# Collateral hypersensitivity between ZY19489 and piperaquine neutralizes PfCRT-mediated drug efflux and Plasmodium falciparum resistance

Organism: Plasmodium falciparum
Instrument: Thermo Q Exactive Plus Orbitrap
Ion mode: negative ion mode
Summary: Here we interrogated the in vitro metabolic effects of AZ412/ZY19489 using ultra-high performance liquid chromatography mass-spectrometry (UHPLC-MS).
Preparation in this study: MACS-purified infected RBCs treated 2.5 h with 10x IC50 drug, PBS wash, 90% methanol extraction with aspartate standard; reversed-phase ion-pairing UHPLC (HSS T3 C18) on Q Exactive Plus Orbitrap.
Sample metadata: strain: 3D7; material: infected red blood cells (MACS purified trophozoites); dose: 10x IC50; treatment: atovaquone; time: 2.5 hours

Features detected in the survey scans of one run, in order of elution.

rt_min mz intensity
19.33 355.225 5.4e5
19.33 366.230 3.2e5
19.33 318.229 2.6e5
19.33 372.221 1.8e5
19.33 311.976 1.2e5
19.33 358.205 9.8e4
19.33 361.221 9.3e4
19.33 378.191 8.1e4
19.33 593.383 6.2e4
19.33 595.399 5.6e4
19.33 606.414 5.4e4
19.34 330.230 5.6e5
19.34 309.172 3.2e5
19.34 339.303 3.0e5
19.34 285.219 1.6e5
19.34 315.194 1.5e5
19.34 334.204 9.1e4
19.34 346.204 7.2e4
19.34 484.377 6.9e4
19.34 406.192 6.5e4
19.34 377.246 6.2e4
19.34 333.256 5.9e4
19.34 306.186 5.5e4
19.35 385.309 3.0e5
19.35 345.196 1.2e5
19.36 467.351 6.6e4
19.36 566.456 5.4e4
19.37 418.317 2.8e5
19.37 313.251 2.5e5
19.37 346.225 1.7e5
19.37 408.280 1.6e5
19.37 413.340 1.4e5
19.37 622.519 8.2e4
19.37 652.602 8.1e4
19.37 258.208 7.0e4
19.37 318.193 5.8e4
19.37 366.249 5.3e4
19.38 309.220 5.4e5
19.38 423.324 3.0e5
19.38 373.313 2.6e5
19.38 417.320 1.4e5
19.38 394.295 1.0e5
19.38 351.225 8.4e4
19.38 311.272 7.0e4
19.38 279.161 6.4e4
19.38 645.462 6.2e4
19.39 349.227 2.4e5
19.39 661.566 6.9e4
19.39 375.243 6.3e4
19.40 459.271 3.7e5
19.40 702.520 2.0e5
19.40 458.274 1.9e5
19.40 575.419 1.5e5
19.40 411.263 1.3e5
19.40 697.541 1.3e5
19.40 374.256 7.0e4
19.40 454.292 6.5e4
19.40 524.231 5.9e4
19.40 394.272 5.3e4
19.40 324.183 5.3e4
19.41 297.219 5.1e5
19.41 356.245 3.2e5
19.41 448.327 1.9e5
19.41 268.229 1.4e5
19.41 596.539 1.3e5
19.41 636.461 1.3e5
19.41 427.355 1.1e5
19.41 447.331 8.3e4
19.41 290.177 8.3e4
19.41 480.218 8.1e4
19.41 344.259 7.6e4
19.41 467.230 7.3e4
19.41 455.387 6.8e4
19.41 309.183 5.4e4
19.41 332.224 5.3e4
19.41 400.255 5.2e4
19.42 332.272 1.4e5
19.42 401.267 9.7e4
19.42 690.367 9.0e4
19.42 346.241 6.2e4
19.42 382.186 5.8e4
19.42 414.299 5.6e4
19.42 767.452 5.2e4
19.43 319.217 4.6e5
19.43 373.264 3.9e5
19.43 283.240 2.4e5
19.43 726.498 2.4e5
19.43 351.230 9.7e4
19.43 595.508 9.6e4
19.43 426.250 8.4e4
19.43 623.441 7.3e4
19.43 400.283 6.3e4
19.43 517.226 5.8e4
19.43 339.267 5.7e4
19.43 406.225 5.4e4
19.43 555.298 5.3e4
19.44 329.209 2.9e5
19.44 449.175 2.4e5
19.44 509.361 1.9e5
19.44 640.351 1.6e5
19.44 322.276 1.4e5
19.44 496.341 1.0e5
19.44 347.212 1.0e5
19.44 337.287 1.0e5
19.44 501.251 8.7e4
19.44 357.249 7.7e4
19.44 668.383 6.8e4
19.44 348.196 6.0e4
19.44 330.249 5.7e4
19.45 293.188 2.5e5
19.45 333.220 1.7e5
19.45 753.259 1.1e5
19.45 362.256 8.2e4
19.45 510.393 8.0e4
19.45 582.487 7.5e4
19.45 277.145 6.0e4
19.46 368.293 2.2e5
19.46 256.229 9.4e4
19.46 293.224 6.4e4
19.46 376.126 5.5e4
19.47 316.250 4.8e5
19.47 303.230 4.4e5
19.47 315.266 3.3e5
19.47 302.190 2.9e5
19.47 358.225 2.5e5
19.47 415.283 1.4e5
19.47 479.387 1.3e5
19.47 318.172 1.0e5
19.47 400.291 8.0e4
19.47 579.513 7.1e4
19.47 416.278 7.0e4
19.47 391.239 7.0e4
19.47 292.206 6.4e4
19.47 387.324 5.8e4
19.48 389.259 4.9e5
19.48 302.235 1.5e5
19.48 426.324 1.3e5
19.48 630.367 1.0e5
19.48 493.366 8.9e4
19.48 379.225 7.6e4
19.48 405.254 7.1e4
19.48 485.234 6.9e4
19.48 411.324 5.5e4
19.48 403.298 5.5e4
19.48 452.387 5.5e4
19.48 250.146 2.5e5
19.48 363.230 2.0e5
19.48 364.215 1.7e5
19.48 483.382 1.4e5
19.48 420.223 1.3e5
19.48 332.206 1.2e5
19.48 403.190 1.1e5
19.48 499.377 8.9e4
19.48 476.184 7.9e4
19.48 500.408 7.3e4
19.48 466.330 6.4e4
19.48 298.240 6.4e4
19.48 465.299 6.1e4
19.48 481.366 6.0e4
19.48 330.209 5.9e4
19.48 409.309 5.7e4
19.48 494.398 5.4e4
19.48 376.234 5.2e4
19.48 289.195 5.2e4
19.49 322.186 4.9e5
19.49 395.329 2.6e5
19.49 321.190 2.3e5
19.49 333.202 2.1e5
19.49 320.209 1.8e5
19.49 350.283 1.3e5
19.49 381.241 1.2e5
19.49 317.201 1.1e5
19.49 369.313 7.9e4
19.49 309.172 7.4e4
19.49 298.164 6.4e4
19.49 328.178 6.2e4
19.49 443.314 5.8e4
19.49 312.150 5.4e4
19.50 480.346 3.4e5
19.50 288.219 3.3e5
19.50 301.206 2.1e5
19.50 322.203 1.7e5
19.50 294.220 1.5e5
19.50 317.224 1.5e5
19.50 382.225 1.2e5
19.50 336.196 9.6e4
19.50 482.398 9.3e4
19.50 466.367 6.9e4
19.50 303.203 6.8e4
19.50 509.397 6.4e4
19.50 269.177 5.4e4
19.51 349.214 8.6e4
19.51 404.264 6.4e4
19.51 492.382 5.3e4
19.52 281.224 5.6e5
19.52 592.544 3.0e5
19.52 341.318 2.7e5
19.52 593.528 1.3e5
19.52 740.513 1.1e5
19.52 356.201 8.1e4
19.52 440.359 6.7e4
19.52 437.267 5.7e4
19.52 398.275 5.4e4
19.53 431.336 2.2e5
19.53 647.539 1.9e5
19.53 362.218 1.6e5
19.53 663.472 1.1e5
19.53 633.498 1.1e5
19.53 608.539 1.0e5
19.53 406.244 1.0e5
19.53 611.539 8.9e4
19.53 361.222 8.2e4
19.53 607.507 6.7e4
19.53 682.467 6.7e4
19.53 610.555 6.7e4
19.53 507.256 6.6e4
19.53 543.292 5.4e4
19.54 415.319 5.6e5
19.54 432.332 4.3e5
19.54 336.219 2.3e5
19.54 668.488 1.9e5
19.54 723.567 1.6e5
19.54 609.523 1.5e5
19.54 721.551 1.5e5
19.54 576.403 1.5e5
19.54 716.537 1.4e5
19.54 545.284 1.2e5
19.54 544.288 1.2e5
19.54 583.507 1.1e5
19.54 675.604 1.0e5
19.54 625.518 9.6e4
19.54 565.208 9.4e4
19.54 782.712 9.4e4
19.54 649.555 9.0e4
19.54 372.312 8.5e4
19.54 486.305 5.6e4
19.55 471.293 3.9e5
19.55 467.187 3.4e5
19.55 650.477 3.2e5
19.55 449.265 3.1e5
19.55 408.311 3.1e5
19.55 338.235 3.0e5
19.55 403.238 2.9e5
19.55 501.278 2.9e5
19.55 386.329 2.8e5
19.55 543.226 2.3e5
19.55 500.282 2.2e5
19.55 463.250 2.1e5
19.55 666.472 2.1e5
19.55 402.343 2.0e5
19.55 262.182 2.0e5
19.55 344.224 1.9e5
19.55 362.285 1.8e5
19.55 688.493 1.7e5
19.55 634.482 1.7e5
19.55 429.279 1.7e5
19.55 624.461 1.4e5
19.55 716.558 1.1e5
19.55 719.535 1.0e5
19.55 681.520 9.9e4
19.55 648.461 9.6e4
19.55 692.488 9.1e4
19.55 555.476 8.7e4
19.55 680.597 8.1e4
19.55 553.460 7.5e4
19.55 278.213 7.5e4
19.55 526.496 7.4e4
19.55 342.322 7.3e4
19.55 649.493 7.0e4
19.55 678.473 5.6e4
19.55 364.282 5.3e4
19.56 357.277 5.1e5
19.56 730.503 4.1e5
19.56 430.257 1.8e5
19.56 757.512 1.6e5
19.56 694.576 1.1e5
19.56 665.524 1.1e5
19.56 594.414 1.1e5
19.56 487.302 1.1e5
19.56 485.434 9.8e4
19.56 596.430 8.3e4
19.56 366.258 7.1e4
19.56 333.232 7.0e4
19.56 665.488 6.9e4
19.56 707.498 5.5e4
19.57 295.240 3.7e5
19.57 716.488 3.6e5
19.57 652.493 1.4e5
19.57 690.509 1.3e5
19.57 664.456 6.4e4
19.57 499.285 5.9e4
19.58 662.586 4.6e5
19.58 667.504 4.2e5
19.58 595.507 2.7e5
19.58 383.264 2.1e5
19.58 568.435 1.7e5
19.58 367.186 1.5e5
19.58 398.211 1.4e5
19.58 658.444 9.4e4
19.58 367.071 8.5e4
19.58 739.561 7.4e4
19.58 326.246 6.7e4
19.58 527.481 6.1e4
19.59 367.275 3.6e5
19.59 703.540 3.5e5
19.59 260.187 3.1e5
19.59 263.130 3.1e5
19.59 461.183 2.6e5
19.59 367.279 1.5e5
19.59 441.407 1.5e5
19.59 384.196 1.4e5
19.59 257.177 9.7e4
19.59 411.251 8.5e4
19.59 591.440 7.4e4
19.59 691.502 6.8e4
19.59 717.518 6.5e4
19.59 562.424 6.3e4
19.59 525.392 6.3e4
19.59 610.446 5.7e4
19.59 553.424 5.5e4
19.60 604.471 3.8e5
19.60 551.408 1.1e5
19.60 304.170 1.1e5
19.60 336.292 1.1e5
19.60 495.345 1.1e5
19.60 535.413 9.6e4
19.60 497.361 6.4e4
19.60 372.224 6.3e4
19.60 481.366 5.6e4
19.61 373.221 5.3e5
19.61 537.392 5.1e5
19.61 263.214 4.7e5
19.61 636.534 1.5e5
19.61 364.182 1.4e5
19.61 265.193 1.3e5
19.61 567.403 8.0e4
19.61 622.482 7.6e4
19.61 430.302 7.3e4
19.61 617.419 7.1e4
19.61 410.340 6.8e4
19.61 331.261 6.4e4
19.61 549.393 6.0e4
19.61 328.241 5.8e4
19.62 350.196 2.2e5
19.62 404.228 1.7e5
19.62 301.251 1.3e5
19.62 321.256 1.1e5
19.62 403.232 9.2e4
19.62 638.478 7.2e4
19.62 566.419 7.1e4
19.62 360.220 6.1e4
19.62 564.403 5.7e4
19.62 349.214 5.7e4
19.63 323.235 2.9e5
19.63 608.430 1.3e5
19.63 371.329 8.5e4
19.64 355.225 5.4e5
19.64 280.180 3.2e5
19.64 294.209 2.8e5
19.64 536.372 2.8e5
19.64 293.188 2.7e5
19.64 348.219 2.2e5
19.64 395.257 1.9e5
19.64 373.245 1.7e5
19.64 279.161 1.5e5
19.64 355.298 1.5e5
19.64 359.212 1.2e5
19.64 592.434 1.2e5
19.64 623.100 8.5e4
19.64 469.330 8.4e4
19.64 609.461 8.2e4
19.64 398.267 7.7e4
19.64 258.172 7.1e4
19.64 413.340 6.6e4
19.64 250.154 5.8e4
19.65 391.275 2.4e5
19.65 603.440 1.6e5
19.65 441.171 9.4e4
19.65 404.264 8.4e4
19.65 407.270 7.8e4
19.65 919.233 7.0e4
19.65 410.275 6.9e4
19.65 367.226 6.7e4
19.65 745.515 6.6e4
19.65 381.313 6.1e4
19.65 387.251 5.6e4
19.65 310.240 5.3e4
19.66 313.214 2.8e5
19.66 385.180 2.1e5
19.66 336.219 2.1e5
19.66 332.245 1.6e5
19.66 316.229 1.6e5
19.66 484.413 1.4e5
19.66 388.234 1.3e5
19.66 393.272 6.4e4
19.66 290.214 5.9e4
19.66 282.227 5.5e4
19.67 286.203 3.6e5
19.67 332.224 3.0e5
19.67 370.217 2.9e5
